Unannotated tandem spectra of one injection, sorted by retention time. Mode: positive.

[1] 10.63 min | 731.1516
-----
731.1513 ... 999
123.0388 ... 49
729.5833 ... 34
197.0756 ... 31
255.1164 ... 28
727.5960 ... 28
209.0737 ... 27
137.0559 ... 25
728.4920 ... 25
237.1056 ... 24
729.3784 ... 22
226.9466 ... 22
313.1575 ... 21
195.0962 ... 21
-----

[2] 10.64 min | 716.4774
-----
716.4755 ... 999
667.7819 ... 50
668.1126 ... 46
137.0554 ... 41
713.5889 ... 40
211.0922 ... 33
181.0799 ... 33
668.4471 ... 32
123.0400 ... 32
714.5957 ... 29
714.9576 ... 26
329.1534 ... 25
209.0773 ... 24
255.1156 ... 23
-----

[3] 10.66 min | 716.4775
-----
716.4763 ... 999
667.7789 ... 37
123.0400 ... 34
137.0544 ... 33
181.0797 ... 33
211.0901 ... 24
714.6061 ... 24
179.0652 ... 20
329.1474 ... 19
713.6099 ... 19
153.0489 ... 18
195.0957 ... 17
226.9450 ... 15
193.0796 ... 15
-----

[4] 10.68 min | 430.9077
-----
158.9617 ... 999
90.9760 ... 385
123.0407 ... 294
226.9492 ... 285
137.0556 ... 160
197.0740 ... 158
429.3133 ... 153
193.0829 ... 101
181.0824 ... 96
223.0903 ... 90
429.2246 ... 81
209.0756 ... 72
249.1022 ... 69
227.9498 ... 68
-----

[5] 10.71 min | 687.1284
-----
687.1287 ... 999
685.4310 ... 91
123.0405 ... 58
685.5676 ... 48
667.4415 ... 43
329.1526 ... 41
181.0819 ... 29
667.7825 ... 27
685.3498 ... 25
197.0754 ... 25
671.1788 ... 24
237.1069 ... 22
671.4399 ... 21
267.1197 ... 20
-----

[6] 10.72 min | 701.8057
-----
701.8032 ... 999
226.9486 ... 80
123.0398 ... 77
699.6129 ... 57
698.6417 ... 56
197.0755 ... 37
209.0758 ... 34
699.5580 ... 33
698.9764 ... 33
699.4703 ... 31
158.9626 ... 30
698.4658 ... 29
181.0809 ... 27
699.9719 ... 26
-----

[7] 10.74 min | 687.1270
-----
687.1265 ... 999
685.4277 ... 54
685.5686 ... 22
123.0404 ... 19
197.0736 ... 17
329.1540 ... 17
255.1178 ... 14
685.3501 ... 13
195.0967 ... 13
137.0545 ... 12
181.0845 ... 12
385.1796 ... 10
627.5489 ... 10
369.1844 ... 10
-----

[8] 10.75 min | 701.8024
-----
701.8013 ... 999
226.9486 ... 76
123.0399 ... 49
699.6108 ... 46
193.0794 ... 36
698.6354 ... 36
237.1046 ... 35
329.1543 ... 35
195.0944 ... 29
341.1550 ... 26
255.1179 ... 25
137.0554 ... 25
181.0829 ... 24
698.9790 ... 24
-----

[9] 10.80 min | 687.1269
-----
687.1271 ... 999
685.4316 ... 21
685.5671 ... 16
123.0402 ... 12
329.1541 ... 8
195.0966 ... 7
181.0806 ... 7
197.0760 ... 7
209.0761 ... 6
137.0555 ... 6
685.3577 ... 6
193.0827 ... 6
237.1052 ... 5
-----

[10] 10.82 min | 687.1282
-----
687.1273 ... 999
685.4291 ... 30
685.5638 ... 12
123.0392 ... 10
197.0752 ... 9
329.1525 ... 9
181.0822 ... 8
627.5605 ... 7
195.0952 ... 6
685.3474 ... 6
255.1169 ... 6
237.1066 ... 6
-----

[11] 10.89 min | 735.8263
-----
735.8257 ... 999
687.1271 ... 54
226.9486 ... 44
123.0394 ... 38
686.7917 ... 31
329.1541 ... 26
687.4664 ... 25
195.0956 ... 24
137.0568 ... 17
197.0757 ... 16
211.0920 ... 16
183.0595 ... 16
253.1361 ... 15
209.0745 ... 14
-----

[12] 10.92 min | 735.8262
-----
735.8268 ... 999
181.0806 ... 48
226.9482 ... 45
197.0759 ... 43
123.0400 ... 39
195.0971 ... 31
329.1568 ... 26
137.0554 ... 23
687.4562 ... 23
403.1935 ... 20
223.0920 ... 20
237.1096 ... 20
239.0844 ... 18
267.1227 ... 18
-----

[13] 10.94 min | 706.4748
-----
706.4759 ... 999
226.9481 ... 35
123.0405 ... 31
197.0775 ... 28
329.1536 ... 28
687.1315 ... 28
137.0556 ... 26
181.0817 ... 22
209.0776 ... 21
686.7883 ... 19
687.4667 ... 18
158.9619 ... 17
325.1615 ... 16
195.0970 ... 14
-----

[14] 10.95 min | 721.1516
-----
721.1508 ... 999
123.0411 ... 68
685.4315 ... 59
255.1176 ... 44
197.0763 ... 35
718.7072 ... 35
181.0816 ... 30
137.0564 ... 25
237.1102 ... 24
696.4594 ... 22
226.9503 ... 20
719.4076 ... 20
719.3555 ... 18
719.4706 ... 18
-----

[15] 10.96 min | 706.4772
-----
706.4766 ... 999
226.9468 ... 30
123.0398 ... 26
137.0561 ... 20
686.7965 ... 18
197.0767 ... 16
329.1538 ... 15
237.1070 ... 14
209.0763 ... 14
158.9633 ... 12
255.1161 ... 12
193.0825 ... 12
183.0603 ... 12
369.1874 ... 12
-----

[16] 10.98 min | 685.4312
-----
685.4304 ... 999
123.0408 ... 8
255.1164 ... 5
181.0820 ... 5
-----

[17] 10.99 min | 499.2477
-----
123.0407 ... 999
158.9627 ... 722
181.0814 ... 575
195.0974 ... 462
137.0544 ... 455
237.1069 ... 441
197.0766 ... 390
255.1166 ... 390
209.0779 ... 352
226.9487 ... 345
253.1004 ... 325
183.0602 ... 320
239.1221 ... 294
496.3253 ... 287
-----

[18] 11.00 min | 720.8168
-----
685.4301 ... 999
720.8178 ... 522
123.0405 ... 36
329.1536 ... 22
495.2571 ... 16
181.0832 ... 16
686.4354 ... 16
195.0969 ... 14
255.1163 ... 14
197.0764 ... 14
137.0554 ... 13
385.1754 ... 13
183.0612 ... 13
341.1544 ... 12
-----

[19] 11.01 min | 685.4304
-----
685.4296 ... 999
683.5892 ... 8
123.0399 ... 7
-----

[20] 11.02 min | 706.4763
-----
706.4765 ... 999
226.9488 ... 13
123.0399 ... 10
197.0763 ... 8
329.1547 ... 8
181.0826 ... 7
137.0537 ... 6
209.0750 ... 6
195.0981 ... 6
255.1170 ... 6
703.4606 ... 5
-----

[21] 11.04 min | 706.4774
-----
706.4766 ... 999
123.0399 ... 9
329.1559 ... 8
181.0811 ... 6
197.0759 ... 6
237.1077 ... 6
137.0565 ... 6
226.9510 ... 5
-----

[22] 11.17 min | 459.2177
-----
123.0408 ... 999
255.1200 ... 683
181.0825 ... 593
137.0560 ... 592
269.1329 ... 493
197.0789 ... 393
195.0987 ... 388
183.0609 ... 369
179.0653 ... 330
251.1240 ... 273
209.0756 ... 230
329.1557 ... 215
121.0616 ... 201
221.1138 ... 195
-----

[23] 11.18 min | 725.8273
-----
725.8265 ... 999
685.4338 ... 183
686.4390 ... 95
706.1388 ... 35
706.4749 ... 32
137.0569 ... 26
123.0415 ... 26
237.1077 ... 25
255.1198 ... 24
687.4362 ... 23
181.0829 ... 21
706.8164 ... 21
295.1519 ... 19
722.2206 ... 18
-----

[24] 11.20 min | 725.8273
-----
725.8260 ... 999
685.4323 ... 124
686.4356 ... 69
123.0403 ... 29
181.0810 ... 23
706.4785 ... 16
722.2314 ... 16
706.8111 ... 14
226.9512 ... 14
329.1538 ... 12
237.1100 ... 12
197.0798 ... 12
255.1152 ... 12
179.0662 ... 11
-----

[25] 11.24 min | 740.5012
-----
740.5024 ... 999
737.4937 ... 91
197.0775 ... 49
209.0770 ... 47
237.1101 ... 46
123.0398 ... 46
181.0822 ... 45
193.0804 ... 43
253.1040 ... 40
235.1299 ... 35
738.4973 ... 35
195.0982 ... 31
255.1171 ... 31
137.0572 ... 30
-----

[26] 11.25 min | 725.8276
-----
725.8275 ... 999
685.4329 ... 54
686.4378 ... 25
123.0406 ... 18
181.0829 ... 13
137.0558 ... 9
255.1183 ... 8
295.1514 ... 8
329.1569 ... 8
237.1082 ... 6
195.0978 ... 6
193.0817 ... 6
197.0757 ... 5
-----

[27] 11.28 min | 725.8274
-----
725.8273 ... 999
685.4310 ... 36
686.4368 ... 17
123.0400 ... 12
197.0781 ... 9
329.1561 ... 6
267.1204 ... 6
255.1171 ... 5
-----

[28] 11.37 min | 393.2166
-----
391.2429 ... 999
123.0404 ... 897
391.2075 ... 801
279.1535 ... 557
193.0845 ... 552
205.0839 ... 521
158.9632 ... 430
333.2018 ... 409
223.0917 ... 404
237.1065 ... 399
391.3157 ... 389
249.1055 ... 320
251.1223 ... 313
90.9779 ... 312
-----

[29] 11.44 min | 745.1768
-----
745.1762 ... 999
123.0418 ... 40
197.0778 ... 29
725.4939 ... 28
725.8276 ... 25
329.1531 ... 24
137.0568 ... 21
209.0783 ... 19
255.1238 ... 19
237.1073 ... 18
741.6740 ... 18
743.3825 ... 18
195.0997 ... 17
387.2002 ... 17
-----

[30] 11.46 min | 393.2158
-----
123.0409 ... 999
391.2417 ... 969
209.0766 ... 689
223.0930 ... 674
391.2043 ... 577
181.0840 ... 481
237.1085 ... 462
319.1837 ... 438
193.0826 ... 413
335.1856 ... 408
391.2779 ... 355
333.2058 ... 349
207.0957 ... 334
265.1048 ... 307
-----

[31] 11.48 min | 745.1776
-----
745.1765 ... 999
123.0420 ... 30
181.0834 ... 23
329.1575 ... 18
385.1823 ... 16
255.1198 ... 13
237.1092 ... 12
137.0568 ... 11
743.3743 ... 11
381.1874 ... 11
742.9792 ... 10
195.1005 ... 10
742.6778 ... 10
253.1025 ... 9
-----

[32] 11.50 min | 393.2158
-----
391.2424 ... 999
123.0410 ... 890
223.0941 ... 885
335.1836 ... 693
221.1130 ... 560
391.2025 ... 549
193.0817 ... 514
181.0824 ... 475
277.1391 ... 424
209.0802 ... 373
179.0675 ... 365
265.1055 ... 332
207.0977 ... 329
307.1563 ... 297
-----

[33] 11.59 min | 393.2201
-----
209.0756 ... 999
391.2475 ... 821
193.0842 ... 642
223.0948 ... 621
237.1094 ... 619
335.1820 ... 619
221.1148 ... 572
391.2029 ... 529
181.0838 ... 524
123.0418 ... 406
205.0821 ... 393
163.0747 ... 363
225.0733 ... 354
321.2074 ... 318
-----

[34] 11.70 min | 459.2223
-----
123.0421 ... 999
255.1207 ... 759
197.0780 ... 684
137.0573 ... 504
181.0838 ... 476
183.0631 ... 437
209.0791 ... 322
269.1351 ... 320
121.0628 ... 273
329.1589 ... 265
193.0817 ... 240
237.1128 ... 212
179.0683 ... 202
195.0995 ... 194
-----

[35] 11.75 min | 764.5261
-----
764.5263 ... 999
123.0406 ... 27
255.1228 ... 22
195.0992 ... 20
329.1592 ... 19
385.1837 ... 19
745.1837 ... 18
744.8461 ... 17
137.0576 ... 17
269.1342 ... 16
197.0782 ... 16
313.1614 ... 15
181.0830 ... 14
399.2010 ... 14
-----

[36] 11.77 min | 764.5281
-----
764.5276 ... 999
329.1578 ... 24
123.0421 ... 21
255.1208 ... 17
181.0842 ... 16
195.0990 ... 14
197.0767 ... 14
237.1120 ... 13
209.0772 ... 12
211.0955 ... 11
295.1542 ... 9
179.0682 ... 9
385.1902 ... 9
137.0573 ... 9
-----

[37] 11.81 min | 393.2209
-----
391.2096 ... 999
391.2457 ... 996
335.1821 ... 640
223.0961 ... 627
123.0401 ... 496
181.0812 ... 397
279.1520 ... 397
333.1741 ... 386
209.0784 ... 347
221.0789 ... 309
335.2216 ... 307
191.0276 ... 298
191.0693 ... 298
251.1250 ... 288
-----

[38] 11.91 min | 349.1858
-----
349.1845 ... 999
347.2239 ... 59
347.1750 ... 53
193.0830 ... 52
291.1587 ... 51
293.1370 ... 37
223.0936 ... 36
235.1323 ... 36
347.2568 ... 27
235.0954 ... 25
123.0443 ... 22
263.1273 ... 21
291.1195 ... 19
233.1136 ... 19
-----

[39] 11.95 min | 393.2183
-----
391.2484 ... 999
209.0783 ... 988
391.2097 ... 977
123.0429 ... 852
333.2037 ... 826
335.1848 ... 636
223.0927 ... 599
193.0841 ... 593
333.1670 ... 537
221.1174 ... 526
249.1063 ... 492
277.1405 ... 446
207.0989 ... 444
279.1558 ... 412
-----

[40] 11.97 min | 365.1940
-----
90.9772 ... 999
365.1943 ... 469
158.9645 ... 371
363.1794 ... 265
209.0791 ... 257
237.1097 ... 214
363.2504 ... 209
179.0679 ... 208
363.2139 ... 193
223.0951 ... 183
309.1682 ... 181
305.1710 ... 166
307.1522 ... 165
181.0845 ... 163
-----

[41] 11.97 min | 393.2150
-----
393.2104 ... 999
391.2476 ... 172
335.1820 ... 89
391.1966 ... 83
237.1092 ... 81
209.0785 ... 79
123.0415 ... 73
193.0838 ... 71
205.0844 ... 70
163.0742 ... 61
235.1331 ... 61
223.0960 ... 52
333.1775 ... 48
191.0672 ... 45
-----

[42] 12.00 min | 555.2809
-----
123.0423 ... 999
552.6381 ... 723
237.1104 ... 583
181.0846 ... 566
553.2889 ... 520
195.0997 ... 381
137.0573 ... 347
295.1522 ... 308
179.0684 ... 302
267.1195 ... 290
197.0812 ... 282
553.3724 ... 265
253.1047 ... 261
235.1302 ... 252
-----

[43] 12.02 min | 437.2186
-----
123.0410 ... 999
237.1100 ... 595
193.0834 ... 535
435.2192 ... 444
181.0836 ... 437
209.0794 ... 365
307.1503 ... 334
223.0972 ... 320
291.1589 ... 270
235.1306 ... 267
177.0886 ... 265
137.0571 ... 256
121.0638 ... 251
251.1239 ... 248
-----

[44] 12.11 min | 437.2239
-----
209.0786 ... 999
123.0423 ... 687
435.2273 ... 629
181.0842 ... 606
237.1114 ... 529
193.0836 ... 513
223.0937 ... 473
179.0687 ... 464
249.1123 ... 371
221.1149 ... 344
195.0997 ... 304
435.2667 ... 292
435.3115 ... 289
277.1436 ... 278
-----

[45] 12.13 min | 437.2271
-----
123.0424 ... 999
209.0765 ... 995
193.0829 ... 626
181.0843 ... 567
121.0629 ... 562
251.0885 ... 453
251.1274 ... 430
435.2294 ... 421
195.1010 ... 381
197.0782 ... 338
179.0680 ... 315
184.8892 ... 313
237.1107 ... 307
219.1002 ... 300
-----

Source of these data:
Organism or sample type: Mus musculus
MS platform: maXis
Preparation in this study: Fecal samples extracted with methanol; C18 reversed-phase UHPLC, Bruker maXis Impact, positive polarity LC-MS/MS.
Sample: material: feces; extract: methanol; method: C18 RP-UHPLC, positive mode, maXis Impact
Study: SEED Mouse Fecal
